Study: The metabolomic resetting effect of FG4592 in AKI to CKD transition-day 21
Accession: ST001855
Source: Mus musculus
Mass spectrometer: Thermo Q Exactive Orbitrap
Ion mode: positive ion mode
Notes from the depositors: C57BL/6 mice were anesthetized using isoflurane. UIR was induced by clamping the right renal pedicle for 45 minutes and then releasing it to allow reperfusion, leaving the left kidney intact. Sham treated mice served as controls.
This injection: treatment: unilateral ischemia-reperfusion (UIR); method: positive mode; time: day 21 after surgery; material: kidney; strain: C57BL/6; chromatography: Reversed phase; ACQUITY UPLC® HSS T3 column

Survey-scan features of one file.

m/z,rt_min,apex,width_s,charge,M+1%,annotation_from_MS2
149.0,2.19,2.4e7,7,1,9,
279.2,2.19,2.3e7,7,-,-,
153.0,2.19,6.0e6,10,-,-,
123.1,2.21,3.7e7,7,-,-,
100.1,2.21,3.6e7,12,1,6,
149.0,2.21,2.4e7,6,1,9,
205.1,2.21,5.2e6,9,1,7,
100.1,2.26,3.2e7,6,1,7,
268.1,2.26,1.6e7,6,-,-,
205.1,2.33,8.3e6,6,-,-,
149.0,2.36,2.5e7,6,-,-,
205.1,2.36,7.6e6,13,-,-,
100.1,2.39,3.6e7,6,-,-,
279.2,2.41,2.5e7,7,1,18,
149.0,2.41,2.5e7,14,-,-,
150.1,2.43,1.1e7,6,1,9,Methionine; C5H11NO2S [M+H]+
294.2,2.43,4.7e6,9,-,-,
100.1,2.48,3.4e7,7,-,-,
137.0,2.48,8.9e6,6,-,-,
150.1,2.50,2.0e7,6,1,1,Methionine; C5H11NO2S [M+H]+
133.0,2.50,6.0e6,7,-,-,
132.1,2.53,1.2e8,6,1,9,
280.2,2.53,4.4e6,7,1,11,
86.1,2.55,2.6e7,9,1,7,
150.1,2.55,5.0e6,6,1,3,
132.1,2.58,1.8e8,6,1,7,
123.1,2.58,2.1e7,10,-,-,
137.0,2.58,1.5e7,6,-,-,
280.2,2.63,4.5e6,13,1,11,
132.1,2.65,1.3e8,6,1,10,
137.0,2.65,3.0e7,4,1,12,
86.1,2.65,2.1e7,6,-,-,
137.0,2.67,4.2e7,6,1,9,
100.1,2.67,3.4e7,16,-,-,
118.1,2.67,7.7e6,13,-,-,
130.1,2.67,7.0e6,6,-,-,
149.0,2.72,2.2e7,9,1,3,
123.1,2.72,8.2e6,25,-,-,
137.0,2.75,1.7e8,6,1,0,
130.0,2.75,8.3e6,7,-,-,
137.0,2.77,1.5e8,9,1,0,
279.2,2.77,2.4e7,4,-,-,
138.0,2.77,9.2e6,6,1,4,
137.0,2.80,7.9e7,4,1,0,
149.0,2.82,2.2e7,4,1,3,
130.0,2.85,2.1e7,6,1,12,
100.1,2.87,3.4e7,31,-,-,
130.1,2.90,3.0e7,6,1,9,
279.2,2.90,2.5e7,9,-,-,
118.1,2.90,7.4e6,15,-,-,
100.1,2.92,3.4e7,7,-,-,
149.0,2.92,2.3e7,7,1,2,
269.1,2.92,4.3e6,21,-,-,
130.0,2.95,4.2e7,6,1,6,
279.2,2.99,2.6e7,18,1,17,
149.0,2.99,2.5e7,17,1,2,
294.2,3.04,9.5e6,9,-,-,
132.1,3.09,3.0e8,6,1,6,
132.1,3.12,2.6e8,13,1,7,C6H14NO2+
153.0,3.12,1.9e7,6,1,12,
118.1,3.12,6.7e6,7,1,6,
276.1,3.12,4.5e6,20,1,13,
280.2,3.12,4.4e6,9,-,-,
132.1,3.14,2.4e8,9,1,8,C6H14NO2+
86.1,3.14,3.7e7,15,1,7,
153.0,3.17,3.6e7,6,1,1,
153.0,3.19,5.6e7,6,1,0,
130.0,3.19,6.1e6,10,-,-,
153.0,3.21,6.4e7,6,1,0,
153.0,3.24,4.5e7,4,1,0,
100.1,3.24,3.4e7,6,1,1,
137.0,3.24,6.0e6,6,1,9,
279.2,3.28,2.5e7,6,1,19,
149.0,3.28,2.3e7,6,1,2,
153.0,3.28,8.3e6,6,-,-,
137.0,3.28,7.2e6,19,1,7,
118.1,3.28,7.0e6,22,1,9,
130.1,3.31,5.2e6,6,1,7,
100.1,3.36,3.5e7,9,-,-,
279.2,3.43,2.5e7,16,-,-,
149.0,3.43,2.3e7,12,-,-,
132.1,3.46,1.8e7,9,1,1,
113.0,3.46,5.0e6,15,-,-,C4H5N2O2+
100.1,3.48,3.4e7,9,-,-,
182.1,3.48,8.2e6,7,-,-,
149.0,3.51,2.4e7,4,-,-,
137.0,3.51,4.8e6,7,1,6,
100.1,3.53,3.5e7,15,-,-,
279.2,3.53,2.6e7,13,-,-,
149.0,3.53,2.4e7,4,-,-,
132.1,3.56,2.6e7,7,-,-,C6H14NO2+
136.1,3.56,6.3e6,7,1,12,
132.1,3.60,4.4e7,6,1,1,C6H14NO2+
182.1,3.60,3.7e7,4,1,13,
149.0,3.60,2.4e7,7,1,1,
165.1,3.60,8.3e6,6,1,14,
100.1,3.63,3.2e7,7,1,1,
136.1,3.63,1.4e7,6,1,3,
118.1,3.63,6.1e6,31,-,-,
165.1,3.65,1.2e7,6,1,10,
